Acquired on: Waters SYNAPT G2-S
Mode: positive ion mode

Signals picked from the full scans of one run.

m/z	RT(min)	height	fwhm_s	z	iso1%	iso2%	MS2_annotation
283.205	6.28	2.6e3	12	-	-	-
179.106	6.28	2.3e3	12	-	-	-
187.148	6.28	2.3e3	29	-	-	-
563.243	6.36	3.5e4	12	1	27	-
535.248	6.36	2.4e4	25	-	-	-
505.238	6.36	1.8e4	17	-	-	-
274.143	6.36	1.6e4	24	-	-	-
288.159	6.36	1.4e4	12	-	-	-
447.235	6.36	1.3e4	24	-	-	-
490.262	6.36	1.1e4	17	-	-	-
299.199	6.36	7.1e3	17	-	-	-
255.210	6.36	5.6e3	20	-	-	-
317.210	6.36	5.4e3	29	-	-	-
398.252	6.36	5.4e3	17	-	-	-
409.145	6.36	4.5e3	25	-	-	-
273.221	6.36	4.3e3	16	-	-	-
493.165	6.36	4.2e3	20	-	-	-
437.176	6.36	3.6e3	32	-	-	-
159.117	6.36	2.6e3	66	-	-	-
285.180	6.36	2.0e3	20	-	-	-
412.282	6.42	8.7e4	17	-	-	-
430.293	6.42	5.2e4	17	-	-	-
358.257	6.42	1.8e4	25	-	-	-
337.251	6.42	1.3e4	20	-	-	-
253.194	6.42	1.2e4	17	-	-	-
271.205	6.42	1.2e4	17	1	22	-
121.101	6.42	8.0e3	29	-	-	-
477.170	6.42	7.5e3	13	1	28	-
123.117	6.42	5.2e3	32	-	-	-
235.129	6.42	3.1e3	20	-	-	-
453.171	6.50	5.6e3	22	-	-	-
289.103	6.50	5.0e3	29	-	-	-
354.226	6.50	3.7e3	25	-	-	-
147.080	6.50	3.1e3	44	-	-	-
119.086	6.50	2.3e3	66	-	-	-
293.136	6.50	2.1e3	29	-	-	-
185.096	6.56	2.8e4	20	-	-	-
344.242	6.56	1.8e4	24	-	-	-
389.120	6.56	1.4e4	17	-	-	-
287.200	6.56	1.4e4	17	-	-	-
413.176	6.56	1.2e4	17	1	22	-
453.207	6.56	9.7e3	20	-	-	-
231.101	6.56	7.9e3	34	-	-	-
549.263	6.56	7.3e3	20	-	-	-
201.164	6.56	4.7e3	29	-	-	-
237.147	6.56	4.2e3	20	-	-	-
427.194	6.56	3.6e3	20	-	-	-
233.116	6.56	2.9e3	36	-	-	-
529.258	6.56	2.4e3	44	-	-	-
153.069	6.56	2.2e3	24	-	-	-
141.070	6.56	2.2e3	49	-	-	-
303.235	6.64	1.4e4	17	-	-	-
135.117	6.64	6.7e3	16	-	-	-
334.199	6.64	2.2e3	36	-	-	-
312.215	6.70	1.9e5	41	1	16	-
451.191	6.70	1.7e4	17	-	-	-
504.276	6.70	1.3e4	25	-	-	-
253.142	6.70	7.3e3	29	-	-	-
439.191	6.70	4.0e3	29	-	-	-
275.125	6.70	4.0e3	32	-	-	-
314.231	6.76	3.7e5	15	-	-	-
338.231	6.76	1.3e5	12	-	-	-
356.241	6.76	4.7e4	12	1	21	-
459.218	6.76	1.2e4	15	-	-	-
204.086	6.76	1.1e4	15	-	-	-
138.055	6.76	1.0e4	15	-	-	-
295.150	6.76	7.9e3	20	-	-	-
277.141	6.76	5.4e3	15	-	-	-
279.157	6.76	4.7e3	15	-	-	-
151.075	6.76	4.6e3	24	-	-	-
191.105	6.76	4.2e3	29	-	-	-
317.134	6.76	3.5e3	29	-	-	-
259.132	6.76	3.0e3	24	-	-	-
355.261	6.84	2.3e4	17	1	26	-
533.268	6.84	9.7e3	37	-	-	-
373.272	6.84	7.8e3	17	-	-	-
391.134	6.84	7.1e3	17	-	-	-
199.021	6.84	6.8e3	29	-	-	-
589.294	6.84	5.9e3	17	-	-	-
326.231	6.84	4.5e3	17	-	-	-
353.192	6.84	2.2e3	24	-	-	-
358.257	6.90	1.1e6	13	1	18	-
257.156	6.90	3.0e4	25	-	-	-
316.247	6.90	2.2e4	12	1	20	-
357.277	6.90	1.7e4	22	1	36	-
591.310	6.90	1.7e4	22	1	34	-
237.147	6.90	9.8e3	22	-	-	-
321.166	6.90	9.6e3	13	-	-	-
413.176	6.90	6.3e3	20	-	-	-
161.132	6.90	5.7e3	17	-	-	-
519.217	6.90	5.4e3	12	-	-	-
319.188	6.90	2.8e3	34	-	-	-
301.179	6.90	2.5e3	58	-	-	-
261.109	6.98	4.9e3	20	1	15	-
283.241	6.98	2.1e3	29	-	-	-
213.145	6.98	2.0e3	32	-	-	-
328.247	7.03	2.2e5	13	1	17	-
415.191	7.03	5.3e4	13	-	-	-
209.117	7.03	4.9e4	22	-	-	-
441.207	7.03	2.1e4	17	-	-	-
255.210	7.03	1.9e4	12	-	-	-	C19H27+
431.240	7.03	1.1e4	25	-	-	-
651.366	7.03	4.8e3	25	-	-	-
251.126	7.03	4.7e3	20	-	-	-
393.150	7.03	4.7e3	17	-	-	-
437.174	7.03	4.1e3	17	-	-	-
265.178	7.03	3.4e3	17	-	-	-
207.174	7.03	2.1e3	25	-	-	-
533.231	7.03	2.0e3	20	-	-	-
340.247	7.12	1.3e4	15	1	24	-
371.256	7.12	4.4e3	32	-	-	-
511.249	7.12	3.0e3	24	-	-	-
414.298	7.17	4.1e4	17	1	30	-
472.301	7.17	1.6e4	24	-	-	-
432.309	7.17	8.6e3	15	-	-	-	C26H42NO4+
384.273	7.17	4.1e3	17	-	-	-
631.342	7.17	3.0e3	17	-	-	-
283.170	7.17	2.9e3	25	-	-	-
339.268	7.17	2.3e3	32	-	-	-
163.148	7.17	2.0e3	17	-	-	-
513.265	7.23	6.9e3	23	-	-	-
342.263	7.31	2.1e4	16	1	19	-
448.303	7.31	2.6e3	12	-	-	-
455.221	7.31	2.6e3	33	-	-	-
416.314	7.45	1.5e4	16	-	-	-
437.212	7.45	9.5e3	16	-	-	-
319.189	7.45	3.6e3	43	-	-	-
355.262	7.45	3.4e3	12	-	-	-
249.184	7.45	2.0e3	23	-	-	-
368.278	7.51	8.0e3	16	-	-	-
193.122	7.51	2.0e3	28	-	-	-
259.132	7.58	3.2e3	23	-	-	-
277.142	7.58	2.3e3	16	-	-	-
493.273	7.58	2.1e3	12	-	-	-
317.174	7.64	5.5e3	23	-	-	-
219.174	7.78	2.5e3	24	-	-	-
350.252	7.78	2.2e3	31	1	27	-
337.235	8.05	2.8e3	15	1	23	-
337.104	8.11	3.0e4	12	-	-	-
115.964	8.16	2.3e3	132	-	-	-
359.239	8.24	9.8e3	20	-	-	-
332.330	8.24	6.3e3	13	1	26	-
141.983	8.24	2.2e3	132	-	-	-
139.988	8.30	5.9e3	132	-	-	-
241.176	8.30	5.7e3	23	-	-	-
100.957	8.30	3.3e3	124	-	-	-
402.357	8.38	2.6e3	13	-	-	-
286.310	8.38	2.1e3	23	-	-	-
235.168	8.51	4.6e3	15	-	-	-
365.134	8.63	3.2e4	12	1	21	-
395.239	8.71	5.1e3	13	-	-	-
654.378	8.71	2.9e3	17	-	-	-
335.124	8.77	7.6e4	12	-	-	-
351.098	8.77	2.8e4	17	-	-	-
566.327	8.77	1.0e4	20	-	-	-
579.350	8.77	5.5e3	12	-	-	-
610.354	8.77	5.1e3	23	-	-	-
421.229	8.77	2.1e3	23	-	-	-
317.208	8.77	2.1e3	17	-	-	-
301.139	8.85	3.9e4	17	-	-	-
683.403	8.85	2.3e4	17	-	-	-
661.390	8.85	1.2e4	13	1	28	-
749.442	8.85	7.2e3	20	2	92	-
669.380	8.85	5.0e3	17	-	-	-
522.301	8.85	3.2e3	17	-	-	-
536.975	8.85	2.6e3	12	-	-	-
617.364	8.90	1.7e4	20	-	-	-
573.338	8.90	1.5e4	17	2	60	-
639.378	8.90	1.1e4	13	2	75	-
625.353	8.90	6.8e3	17	-	-	-
596.352	8.90	4.3e3	13	-	-	-
507.801	8.98	4.7e3	12	-	-	-
529.313	8.98	2.6e3	15	-	-	-
727.456	9.04	4.4e4	25	-	-	-
771.482	9.04	2.8e4	17	-	-	-
684.433	9.04	1.0e4	20	-	-	-
228.231	9.04	4.2e3	12	-	-	-
551.352	9.10	1.8e4	15	-	-	-
595.378	9.10	1.7e4	15	1	33	-
507.327	9.10	1.4e4	15	-	-	-
375.249	9.10	5.1e3	12	-	-	-
419.275	9.10	4.7e3	12	-	-	-
331.223	9.10	3.8e3	12	-	-	-
313.213	9.10	3.0e3	15	-	-	-
655.379	9.10	3.0e3	12	-	-	-
327.249	9.10	2.6e3	15	-	-	-
283.224	9.10	2.5e3	24	-	-	-
363.249	9.18	3.0e3	20	-	-	-
550.429	9.18	1.9e3	28	1	33	-
350.265	9.24	2.6e3	20	-	-	-
309.202	9.24	2.0e3	12	-	-	-
297.239	9.38	1.7e4	13	1	18	-
473.342	9.38	1.7e4	20	-	-	-
429.317	9.38	1.5e4	17	-	-	-
341.265	9.38	9.0e3	17	1	24	-
385.290	9.38	8.5e3	17	-	-	-
311.254	9.57	5.1e4	15	1	17	-
355.281	9.57	1.7e4	20	1	17	-
327.229	9.57	3.7e3	20	-	-	-
373.232	9.57	2.5e3	12	-	-	-
337.234	9.65	2.6e4	13	-	-	-
311.125	9.65	3.2e3	24	1	15	-
256.263	9.65	2.9e3	17	-	-	-
353.207	9.65	2.7e3	33	-	-	-
282.278	9.71	6.5e3	20	-	-	-
170.096	9.71	6.4e3	241	-	-	-
557.091	9.71	3.9e3	17	1	50	43
399.306	9.71	3.7e3	32	-	-	-
184.889	9.71	3.1e3	88	-	-	-
282.220	9.79	2.1e3	28	-	-	-
325.270	9.85	1.9e4	12	-	-	-
369.296	9.93	4.7e3	20	-	-	-
550.625	9.99	2.6e4	12	-	-	-
413.321	9.99	7.5e3	16	-	-	-
173.078	10.12	7.0e3	250	-	-	-
301.074	10.12	2.3e3	208	-	-	-
279.092	10.12	2.0e3	241	-	-	-
524.357	10.59	2.3e3	13	-	-	-
413.264	10.73	2.3e4	16	1	24	-
429.238	10.73	1.4e4	16	1	28	-
393.296	10.73	1.3e4	13	-	-	-
409.269	10.73	3.8e3	13	-	-	-
582.400	11.12	2.1e3	12	2	65	-
441.295	11.25	5.0e3	23	1	31	-
457.269	11.25	4.8e3	23	1	26	-
215.125	11.59	3.8e3	253	-	-	-
317.119	11.86	2.5e3	245	-	-	-
217.104	11.99	6.5e3	242	1	14	-
273.166	12.38	2.9e3	237	-	-	-
125.082	12.46	2.7e3	233	-	-	-
229.140	12.52	4.6e3	245	-	-	-
553.387	12.60	1.0e5	13	-	-	-
569.361	12.60	9.5e4	13	-	-	-
610.181	12.60	1.3e4	16	1	60	48
631.110	12.60	4.3e3	16	1	55	41
537.351	12.66	4.6e3	16	-	-	-
124.087	12.99	1.1e4	233	-	-	-
705.128	13.12	3.2e3	17	1	45	55
701.406	13.20	1.0e4	15	1	46	-
684.198	13.20	7.6e3	15	1	61	47
685.431	13.20	6.9e3	15	-	-	-
102.128	13.20	3.5e3	15	-	-	-
663.450	13.20	2.5e3	15	-	-	-
467.202	13.20	2.3e3	20	1	33	-
232.896	13.20	2.2e3	40	-	-	-
230.140	13.26	5.8e3	20	-	-	-
103.955	13.26	5.7e3	121	-	-	-
394.872	13.26	5.0e3	12	-	-	-
144.982	13.26	3.7e3	132	-	-	-
128.143	13.26	3.0e3	17	-	-	-
194.117	13.26	2.7e3	17	-	-	-
105.954	13.26	2.4e3	112	-	-	-
436.857	13.26	2.1e3	12	-	-	-
478.833	13.26	2.1e3	12	-	-	-
139.988	13.40	1.7e5	13	-	-	-
100.957	13.40	1.1e5	17	-	-	-
108.961	13.46	2.7e3	16	-	-	-
109.969	13.46	2.4e3	16	-	-	-
184.884	13.54	4.3e3	16	-	-	-
156.890	13.54	2.2e3	16	-	-	-
113.964	13.67	2.0e4	36	1	3	-
137.987	13.73	2.0e4	36	1	8	-
141.958	13.73	6.4e3	36	-	-	-
142.966	13.73	3.7e3	36	1	11	-
126.971	13.79	4.5e3	43	1	12	6
117.935	13.79	3.1e3	44	-	-	-
114.971	13.79	2.6e3	39	-	-	-
262.856	13.79	2.5e3	39	-	-	-
167.917	13.79	2.4e3	59	-	-	-
172.977	13.79	2.2e3	36	-	-	-
190.933	13.87	7.5e3	55	-	-	-
112.956	13.87	3.7e3	44	-	-	-
130.966	13.87	3.4e3	47	-	-	-
158.961	13.87	3.2e3	47	-	-	-
191.940	13.87	2.8e3	59	-	-	-
208.943	13.92	3.2e3	60	-	-	-
181.932	13.92	2.2e3	39	-	-	-
